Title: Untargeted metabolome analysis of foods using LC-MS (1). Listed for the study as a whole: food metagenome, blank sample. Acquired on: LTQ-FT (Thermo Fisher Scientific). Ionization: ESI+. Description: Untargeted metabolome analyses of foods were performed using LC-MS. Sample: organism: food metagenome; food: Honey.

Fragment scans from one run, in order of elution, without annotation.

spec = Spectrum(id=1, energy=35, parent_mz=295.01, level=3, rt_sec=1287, mz=[193.2750, 258.9965, 265.0490, 277.1298], ab=[47, 63, 86, 999])

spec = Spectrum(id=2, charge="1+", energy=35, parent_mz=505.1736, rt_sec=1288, mz=[196.2100, 296.2321, 325.1118, 365.2284, 439.0660, 475.4279, 486.4238, 487.2736], ab=[126, 80, 112, 49, 353, 143, 999, 760])

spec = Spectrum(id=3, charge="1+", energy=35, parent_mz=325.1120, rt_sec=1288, mz=[164.1399, 233.1866, 251.0049, 260.9697, 270.1772, 271.0162, 273.0519, 288.7772, 290.8561, 309.1023], ab=[52, 106, 95, 159, 65, 135, 164, 225, 999, 364])

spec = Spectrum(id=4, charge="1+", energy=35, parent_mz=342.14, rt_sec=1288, mz=[162.9493, 179.8926, 258.7073, 271.0195, 288.2747, 288.9754, 307.2305, 324.2766, 325.0602], ab=[78, 56, 59, 72, 112, 396, 31, 343, 999])

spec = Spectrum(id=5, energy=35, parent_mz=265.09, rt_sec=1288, mz=[154.1095, 205.1348, 207.2219, 217.8897, 219.0443, 229.0269, 234.9037, 237.1053, 247.1302, 256.1724], ab=[156, 279, 173, 144, 528, 215, 102, 468, 999, 170])

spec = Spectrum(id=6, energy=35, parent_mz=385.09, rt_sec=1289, mz=[258.9144, 264.7720, 276.9356, 295.0222, 306.9672, 325.0336, 331.0658, 336.9694, 348.9349, 367.1332], ab=[135, 100, 404, 919, 92, 741, 45, 44, 466, 999])

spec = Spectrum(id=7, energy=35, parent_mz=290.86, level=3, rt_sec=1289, mz=[126.7219, 212.0216, 215.1086, 232.9192, 244.8062, 246.0557, 252.8806, 255.1151, 270.9719, 273.4587], ab=[979, 558, 380, 999, 619, 855, 702, 762, 380, 703])

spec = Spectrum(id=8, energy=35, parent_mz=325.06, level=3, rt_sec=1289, mz=[163.0380, 217.0138, 247.2231, 252.8320, 258.4112, 270.9911, 287.7460, 288.9483, 307.1135], ab=[77, 107, 33, 43, 34, 50, 62, 999, 57])

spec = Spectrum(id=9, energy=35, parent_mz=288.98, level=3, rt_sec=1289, mz=[223.1426, 245.0819, 252.9991, 270.7226], ab=[999, 694, 715, 903])

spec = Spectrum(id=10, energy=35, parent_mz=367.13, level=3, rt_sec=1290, mz=[277.1608, 300.7727, 307.0659, 318.9633, 331.1637, 336.9392, 349.0263], ab=[118, 41, 105, 86, 100, 231, 999])

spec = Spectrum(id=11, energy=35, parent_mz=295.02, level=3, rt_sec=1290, mz=[200.0894, 258.9303, 265.0423, 273.2789, 277.0512, 286.0517], ab=[60, 75, 221, 57, 999, 81])

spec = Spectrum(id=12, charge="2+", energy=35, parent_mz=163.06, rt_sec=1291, mz=[84.8535, 96.9910, 98.9650, 102.9530, 114.8607, 116.9418, 126.9420, 134.9669, 144.9140], ab=[37, 67, 50, 34, 38, 787, 135, 164, 999])

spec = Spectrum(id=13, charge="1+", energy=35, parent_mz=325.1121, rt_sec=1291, mz=[165.1306, 232.9065, 251.1325, 258.7133, 260.9966, 270.9792, 281.2177, 288.8781, 290.8629, 309.1927], ab=[192, 273, 257, 166, 222, 288, 417, 144, 745, 999])

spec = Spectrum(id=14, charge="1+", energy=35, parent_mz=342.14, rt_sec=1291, mz=[127.0383, 162.9500, 179.9148, 216.7508, 270.9666, 289.0036, 306.9645, 324.3116, 325.0608], ab=[32, 91, 35, 33, 81, 478, 102, 667, 999])

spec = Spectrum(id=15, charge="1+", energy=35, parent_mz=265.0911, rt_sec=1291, mz=[137.0061, 153.9757, 174.9617, 201.0463, 217.1898, 218.9770, 222.2094, 223.0938, 229.0725, 247.0252], ab=[149, 152, 105, 213, 200, 381, 108, 166, 200, 999])

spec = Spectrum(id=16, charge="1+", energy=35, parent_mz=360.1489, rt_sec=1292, mz=[162.9807, 179.8337, 324.8924, 342.0952], ab=[53, 69, 999, 316])

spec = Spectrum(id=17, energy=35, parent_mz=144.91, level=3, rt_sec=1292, mz=[68.4862, 70.8989, 84.9970, 86.9033, 96.8749, 98.8545, 108.9837, 126.8879], ab=[49, 74, 507, 57, 184, 175, 196, 999])

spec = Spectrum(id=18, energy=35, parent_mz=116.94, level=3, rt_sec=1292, mz=[56.7425, 68.9773, 70.8612, 72.6030, 74.4453, 98.9368], ab=[112, 147, 200, 48, 33, 999])

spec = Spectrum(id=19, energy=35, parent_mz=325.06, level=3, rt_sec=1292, mz=[162.7445, 188.0329, 211.1964, 222.8614, 247.1405, 253.1216, 258.9047, 271.1240, 288.8198, 307.1708], ab=[173, 97, 86, 194, 129, 134, 182, 256, 999, 143])

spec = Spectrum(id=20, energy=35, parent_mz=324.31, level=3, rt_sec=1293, mz=[149.9775, 180.1470, 204.4312, 206.2006, 228.1292, 258.1450, 270.3570, 276.0933, 280.4488, 306.2228], ab=[123, 299, 415, 135, 85, 151, 175, 870, 73, 999])

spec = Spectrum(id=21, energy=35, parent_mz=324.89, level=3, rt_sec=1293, mz=[127.0311, 144.5411, 149.7805, 162.8664, 247.1601, 253.1156, 271.1304, 288.0764, 288.9432, 308.3422], ab=[220, 90, 97, 974, 90, 76, 280, 123, 999, 70])

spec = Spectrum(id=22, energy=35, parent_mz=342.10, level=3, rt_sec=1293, mz=[144.9743, 159.8806, 162.9312, 198.2022, 259.0700, 296.2228, 306.0297, 314.0771, 324.1562, 325.0287], ab=[344, 114, 150, 205, 125, 170, 146, 120, 999, 347])

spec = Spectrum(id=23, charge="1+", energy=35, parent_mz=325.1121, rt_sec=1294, mz=[144.8626, 162.9153, 253.0689, 258.7563, 268.1783, 271.0381, 288.1645, 288.8919, 306.9700], ab=[60, 123, 76, 155, 51, 231, 96, 999, 141])

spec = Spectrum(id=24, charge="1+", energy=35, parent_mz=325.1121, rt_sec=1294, mz=[144.8572, 145.9590, 163.8756, 254.1082, 259.1962, 260.0341, 269.2704, 272.0097, 289.8123, 308.1150], ab=[43, 35, 39, 54, 68, 85, 39, 227, 999, 124])

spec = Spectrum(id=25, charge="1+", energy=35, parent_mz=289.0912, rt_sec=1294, mz=[126.9328, 144.9769, 199.0354, 210.9300, 222.9462, 228.9921, 243.0636, 253.0042, 270.9821, 279.9625], ab=[390, 126, 48, 53, 108, 59, 76, 388, 999, 78])

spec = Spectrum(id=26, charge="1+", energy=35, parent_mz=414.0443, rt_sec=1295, mz=[236.2407, 294.1263, 324.0381, 396.2876], ab=[38, 216, 999, 114])

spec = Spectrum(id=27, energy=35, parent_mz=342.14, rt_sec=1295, mz=[144.9232, 162.8778, 232.1230, 258.7834, 270.9016, 276.1765, 288.9686, 306.2695, 324.1400, 324.9633], ab=[50, 95, 50, 104, 88, 50, 474, 74, 567, 999])

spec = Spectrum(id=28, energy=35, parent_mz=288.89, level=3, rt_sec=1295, mz=[116.9547, 144.9275, 162.8842, 164.9879, 199.1037, 204.9004, 223.0371, 225.0433, 253.0812, 271.0551], ab=[148, 223, 279, 246, 261, 267, 183, 185, 839, 999])

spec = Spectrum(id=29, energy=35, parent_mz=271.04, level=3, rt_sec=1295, mz=[127.0278, 145.1715, 173.0458, 186.6969, 204.8497, 207.2443, 222.9635, 235.0978, 241.0895, 253.0782], ab=[165, 146, 114, 103, 507, 195, 95, 377, 363, 999])

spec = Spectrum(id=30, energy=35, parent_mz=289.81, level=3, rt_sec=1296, mz=[128.9630, 182.0148, 185.6156, 212.0381, 224.0022, 231.3037, 245.1509, 248.3001, 262.3162, 271.9670], ab=[294, 296, 999, 214, 175, 269, 662, 863, 567, 801])

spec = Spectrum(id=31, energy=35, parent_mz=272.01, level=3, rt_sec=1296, mz=[98.1966, 109.2270, 193.2050, 206.0583, 211.0224, 212.1000, 223.9721, 236.0868, 241.8207, 254.0448], ab=[92, 133, 350, 155, 87, 207, 329, 140, 256, 999])

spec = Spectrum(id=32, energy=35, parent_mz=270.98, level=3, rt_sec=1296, mz=[127.0616, 154.9738, 168.8464, 179.2149, 183.2928, 211.0660, 225.1231, 235.0940, 241.1694, 253.1623], ab=[190, 156, 257, 202, 271, 216, 335, 313, 215, 999])

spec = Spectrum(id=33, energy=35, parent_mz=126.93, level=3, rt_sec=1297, mz=[99.0722, 108.8975], ab=[999, 276])

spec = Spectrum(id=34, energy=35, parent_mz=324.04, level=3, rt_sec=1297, mz=[185.9389, 198.1230, 227.9468, 234.0520, 239.9635, 252.0558, 257.7646, 270.0123, 287.9893, 306.0096], ab=[106, 75, 83, 649, 92, 148, 118, 280, 999, 402])

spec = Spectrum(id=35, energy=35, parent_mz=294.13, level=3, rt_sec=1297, mz=[174.0473, 203.9919, 234.0994, 276.0563], ab=[43, 106, 65, 999])

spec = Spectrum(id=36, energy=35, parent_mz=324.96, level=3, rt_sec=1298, mz=[144.9729, 157.7126, 192.5704, 211.0424, 253.1467, 258.4193, 259.0453, 271.0980, 287.6533, 288.8433], ab=[100, 69, 119, 346, 105, 100, 79, 231, 167, 999])

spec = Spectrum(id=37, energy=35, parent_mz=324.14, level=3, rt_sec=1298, mz=[208.2036, 276.1705, 286.4688, 306.1597], ab=[39, 999, 53, 448])

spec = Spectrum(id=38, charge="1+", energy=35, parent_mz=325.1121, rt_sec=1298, mz=[126.9141, 144.9083, 162.8046, 247.0179, 252.9454, 258.8871, 270.9946, 288.2774, 288.8937, 306.9078], ab=[43, 85, 147, 49, 83, 161, 296, 192, 999, 158])

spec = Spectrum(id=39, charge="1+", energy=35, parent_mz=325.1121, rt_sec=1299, mz=[127.9843, 162.8790, 163.8998, 253.9879, 259.2320, 260.0310, 271.9897, 289.8216, 290.9611, 308.0346], ab=[36, 89, 42, 79, 42, 71, 233, 999, 74, 148])

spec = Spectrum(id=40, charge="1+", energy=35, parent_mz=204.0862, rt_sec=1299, mz=[95.9673, 113.9038, 125.9505, 127.0055, 138.0438, 143.9975, 150.0053, 155.9774, 167.9564, 186.0140], ab=[148, 537, 250, 39, 257, 121, 77, 212, 999, 444])

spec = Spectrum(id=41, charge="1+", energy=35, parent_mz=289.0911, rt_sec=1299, mz=[126.8935, 144.9762, 162.9795, 198.9719, 223.0911, 241.0805, 243.0058, 252.9056, 271.0005, 280.0350], ab=[353, 129, 96, 92, 134, 91, 136, 407, 999, 88])

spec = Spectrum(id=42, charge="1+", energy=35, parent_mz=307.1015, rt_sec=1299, mz=[126.9149, 145.0019, 223.1509, 229.0299, 240.9265, 243.0225, 253.0065, 261.1036, 271.0235, 289.0844], ab=[98, 192, 93, 104, 91, 98, 74, 128, 420, 999])

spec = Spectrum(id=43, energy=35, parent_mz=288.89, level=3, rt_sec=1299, mz=[127.1058, 144.6853, 211.2389, 223.0222, 241.0962, 252.5951, 253.2120, 259.1336, 260.5575, 271.1605], ab=[194, 199, 453, 378, 248, 170, 999, 153, 149, 682])

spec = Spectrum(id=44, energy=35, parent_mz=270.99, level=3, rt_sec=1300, mz=[127.0232, 144.9468, 150.8669, 176.8769, 180.8969, 217.1905, 225.0910, 235.0084, 241.0506, 253.0369], ab=[265, 212, 148, 132, 166, 114, 113, 452, 471, 999])

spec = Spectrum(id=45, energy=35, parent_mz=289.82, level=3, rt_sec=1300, mz=[147.9103, 202.2303, 223.7976, 253.9735, 272.1962], ab=[999, 661, 281, 392, 888])

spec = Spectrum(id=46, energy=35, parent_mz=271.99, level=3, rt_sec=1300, mz=[99.8514, 127.8359, 145.1741, 145.8095, 178.2034, 188.0599, 189.9470, 194.2361, 218.0016, 254.0536], ab=[405, 409, 365, 244, 180, 148, 233, 253, 621, 999])

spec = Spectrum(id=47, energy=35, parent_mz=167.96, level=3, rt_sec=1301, mz=[98.0782, 108.0528, 109.8760, 122.0217, 125.9436, 126.8861, 137.9771, 149.8814], ab=[87, 54, 999, 62, 829, 90, 210, 474])

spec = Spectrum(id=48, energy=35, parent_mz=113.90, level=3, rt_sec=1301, mz=[95.9457], ab=[999])

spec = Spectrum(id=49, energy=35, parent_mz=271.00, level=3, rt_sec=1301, mz=[109.0430, 126.9811, 137.1679, 193.2132, 204.9097, 211.1652, 225.0070, 229.2638, 241.2357, 253.1357], ab=[163, 779, 138, 248, 266, 312, 470, 183, 147, 999])

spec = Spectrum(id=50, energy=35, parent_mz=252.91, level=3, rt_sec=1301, mz=[124.8705, 150.8116, 159.1564, 162.9259, 176.9265, 206.8437, 211.0610, 222.8884, 225.0851, 235.1764], ab=[334, 324, 370, 483, 618, 804, 335, 371, 999, 619])

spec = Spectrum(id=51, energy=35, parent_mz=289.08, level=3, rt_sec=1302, mz=[127.1575, 156.8758, 214.8941, 223.0941, 228.9251, 243.2469, 253.1802, 259.4213, 261.1046, 271.0901], ab=[148, 95, 98, 146, 171, 82, 82, 93, 106, 999])

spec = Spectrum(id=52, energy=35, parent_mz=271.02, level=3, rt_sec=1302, mz=[126.8990, 129.2103, 160.9482, 165.1400, 210.9752, 217.2441, 223.1157, 241.3739, 243.3681, 253.2410], ab=[269, 353, 366, 430, 588, 195, 869, 438, 268, 999])

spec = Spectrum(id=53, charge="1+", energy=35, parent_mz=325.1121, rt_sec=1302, mz=[144.9220, 162.8926, 247.0507, 253.0303, 258.9426, 268.2296, 270.9627, 288.0289, 288.8564, 306.9055], ab=[73, 139, 41, 69, 134, 47, 260, 91, 999, 153])

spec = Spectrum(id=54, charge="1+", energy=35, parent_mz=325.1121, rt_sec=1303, mz=[162.8319, 164.0047, 253.9661, 259.0503, 259.9321, 271.9568, 289.1985, 289.8763, 290.9850, 307.9780], ab=[48, 55, 87, 58, 105, 263, 126, 999, 67, 189])

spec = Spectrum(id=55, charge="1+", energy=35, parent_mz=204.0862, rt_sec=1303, mz=[95.9560, 113.9156, 125.8858, 137.9308, 143.9752, 144.9159, 149.8559, 155.9817, 167.9443, 185.9898], ab=[122, 578, 232, 243, 127, 48, 70, 224, 999, 471])

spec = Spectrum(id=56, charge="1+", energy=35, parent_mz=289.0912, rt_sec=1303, mz=[127.0280, 144.9198, 199.0740, 208.0931, 211.0493, 223.0490, 241.1306, 253.0523, 270.9853, 279.9843], ab=[397, 143, 82, 63, 84, 74, 92, 485, 999, 132])

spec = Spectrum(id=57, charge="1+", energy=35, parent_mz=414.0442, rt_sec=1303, mz=[294.0379, 324.0036, 396.1078], ab=[169, 999, 130])

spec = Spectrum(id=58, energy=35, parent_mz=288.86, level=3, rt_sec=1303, mz=[108.8939, 145.0321, 162.7999, 198.9569, 210.8995, 223.0620, 235.2135, 243.1962, 253.0473, 271.0449], ab=[61, 96, 86, 84, 106, 186, 78, 81, 510, 999])

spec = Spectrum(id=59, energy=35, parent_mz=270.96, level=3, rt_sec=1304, mz=[96.9609, 126.8575, 180.9353, 193.0596, 205.0525, 207.0712, 222.5315, 235.1469, 241.0986, 252.9783], ab=[92, 590, 86, 211, 77, 218, 70, 341, 680, 999])

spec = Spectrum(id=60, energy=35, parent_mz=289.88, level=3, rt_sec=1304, mz=[153.1281, 183.8542, 211.8938, 228.3728, 230.2204, 235.9112, 242.3635, 244.1964, 254.2775, 272.0725], ab=[150, 183, 444, 150, 206, 290, 320, 142, 733, 999])
